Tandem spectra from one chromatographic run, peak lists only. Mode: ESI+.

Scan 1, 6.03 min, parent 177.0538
* 177.053=100.00
* 130.966=15.03
* 144.982=14.84
* 84.960=8.85
* 160.914=4.35
* 130.998=1.85
* 55.017=1.35
* 161.037=1.24
* 148.959=1.14
* 144.094=0.97

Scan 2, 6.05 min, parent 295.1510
* 295.152=100.00
* 162.040=12.05
* 262.984=3.40
* 263.971=2.87
* 276.894=2.32
* 233.853=2.07
* 263.038=2.01
* 286.897=1.91
* 60.082=1.60
* 108.078=1.45

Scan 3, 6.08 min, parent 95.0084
* 95.008=100.00
* 76.981=17.43
* 76.964=12.84
* 76.998=6.17
* 85.991=4.81
* 92.991=3.69
* 77.018=0.76

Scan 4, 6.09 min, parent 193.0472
* 84.959=100.00
* 175.002=54.00
* 118.938=36.01
* 132.987=25.78
* 147.067=25.59
* 80.947=17.29
* 156.954=16.46
* 105.043=15.80
* 69.067=10.55
* 157.041=9.88

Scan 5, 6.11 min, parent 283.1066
* 195.072=100.00
* 255.875=84.38
* 186.048=81.64
* 265.894=74.76
* 169.047=74.27
* 106.977=67.97
* 201.930=63.53
* 136.930=62.99
* 219.016=61.43
* 134.058=59.13

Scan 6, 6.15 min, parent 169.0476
* 136.932=100.00
* 118.921=63.82
* 119.008=15.88
* 103.014=12.59
* 98.998=11.88
* 95.006=10.80
* 138.040=10.69
* 82.999=9.56
* 109.065=9.41
* 56.966=7.89

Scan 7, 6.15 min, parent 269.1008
* 269.097=100.00
* 211.096=83.57
* 228.029=58.02
* 165.023=56.86
* 186.825=38.74
* 136.930=38.26
* 103.074=35.99
* 190.945=34.25
* 192.939=34.25
* 124.995=29.28

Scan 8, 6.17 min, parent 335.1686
* 303.143=100.00
* 335.168=54.49
* 277.961=9.15
* 281.021=6.82
* 134.059=6.56
* 121.084=6.52
* 287.104=6.40
* 304.140=5.91
* 253.022=5.84
* 263.924=5.63

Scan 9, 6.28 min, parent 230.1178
* 230.117=100.00
* 198.045=28.69
* 198.940=12.26
* 168.908=11.45
* 197.902=9.16
* 81.032=7.53
* 220.879=4.48
* 60.078=4.42
* 211.918=3.42
* 178.947=3.23

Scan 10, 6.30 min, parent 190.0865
* 190.087=100.00
* 129.093=7.42
* 157.002=6.28
* 84.960=6.01
* 81.032=5.01
* 167.050=4.20
* 155.911=3.81
* 173.922=3.73
* 172.012=3.31
* 135.906=3.11

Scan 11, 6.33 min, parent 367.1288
* 321.122=100.00
* 277.097=14.82
* 233.070=12.43
* 189.043=6.14
* 322.127=5.17

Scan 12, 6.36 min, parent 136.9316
* 136.932=100.00
* 112.998=6.86
* 119.008=6.47
* 86.957=4.81
* 118.920=2.73
* 120.948=2.72
* 60.940=1.79

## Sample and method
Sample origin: Mus musculus
Instrument: 6545 Q-TOF LC/MS
Sample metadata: extract: chloroform-methanol-water (1:3:1); latitude and longitude as deposited: 40.00 N, 83.02 W; treatment: LPS ARDS plus IL10 engineered EVs; material: bronchoalveolar lavage fluid; health: ARDS model
Dataset: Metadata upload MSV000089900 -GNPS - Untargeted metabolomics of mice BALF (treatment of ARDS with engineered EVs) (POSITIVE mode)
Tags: BALF, Mouse, ARDS, Extracellular vesicles
Repository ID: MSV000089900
